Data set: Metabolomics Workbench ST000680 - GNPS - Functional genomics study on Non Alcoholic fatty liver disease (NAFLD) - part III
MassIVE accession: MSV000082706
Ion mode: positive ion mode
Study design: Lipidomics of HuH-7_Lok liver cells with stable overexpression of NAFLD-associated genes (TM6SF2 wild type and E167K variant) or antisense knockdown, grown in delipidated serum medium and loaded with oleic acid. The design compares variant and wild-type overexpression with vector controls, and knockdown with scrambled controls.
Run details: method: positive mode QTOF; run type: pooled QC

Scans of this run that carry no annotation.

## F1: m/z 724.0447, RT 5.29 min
Mass, I
664.4657, 1000
540.4755, 862
665.4727, 202
541.4785, 96
724.0517, 64
518.5034, 44

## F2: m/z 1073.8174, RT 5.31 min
Mass, I
723.5388, 1000
1073.8322, 781
724.5284, 197
664.4583, 193
664.4799, 90
723.5896, 86
665.5062, 49
721.2527, 34
707.5887, 34

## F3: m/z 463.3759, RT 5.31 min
Mass, I
463.3793, 1000
193.0841, 112
165.0908, 110
445.3693, 43
93.0747, 39
165.1010, 39
256.2595, 32
211.1022, 29
121.1019, 17
149.1341, 12

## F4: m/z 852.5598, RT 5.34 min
Mass, I
575.5047, 1000
852.5667, 780
834.6042, 208
835.5359, 160
184.0729, 46

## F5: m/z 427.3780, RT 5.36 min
Mass, I
185.1184, 1000
427.3823, 901
410.4059, 542
139.1105, 394
315.2562, 99
111.1220, 94
105.0235, 91
410.4212, 90
203.1296, 63
410.3836, 45

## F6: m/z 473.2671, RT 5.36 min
Mass, I
473.2707, 1000
413.2756, 254
59.0628, 121
413.2564, 59
88.1146, 54
59.0702, 37
456.3625, 21

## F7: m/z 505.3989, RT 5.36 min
Mass, I
505.4050, 1000
59.0641, 149
431.4128, 50
470.3652, 17

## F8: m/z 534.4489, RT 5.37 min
Mass, I
534.4532, 1000
419.2401, 141
106.0866, 109
517.3618, 84
363.1760, 82
517.3329, 78
88.1138, 74
397.0465, 59
475.3023, 54
457.2871, 42
439.1234, 41
307.1054, 26
165.0949, 25
432.3559, 20

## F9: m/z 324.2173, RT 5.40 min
Mass, I
324.2142, 1000
149.0228, 476
279.1606, 319
205.0855, 279
307.2117, 273
123.0819, 64

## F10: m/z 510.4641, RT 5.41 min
Mass, I
510.4643, 1000
469.3552, 593
475.4672, 148
59.0620, 119
475.4354, 113
492.4754, 65
184.0741, 62
252.2743, 31
493.4573, 29

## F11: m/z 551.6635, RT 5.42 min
Mass, I
469.3632, 1000
59.0637, 393
469.3157, 250
182.1146, 208
551.6653, 136
71.0659, 97
534.4559, 89
83.0875, 35

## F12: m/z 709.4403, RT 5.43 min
Mass, I
680.0085, 1000
528.4803, 661
679.4982, 650
88.1161, 396
59.0636, 343
489.5038, 254
488.4692, 170
507.4944, 130
489.4907, 85
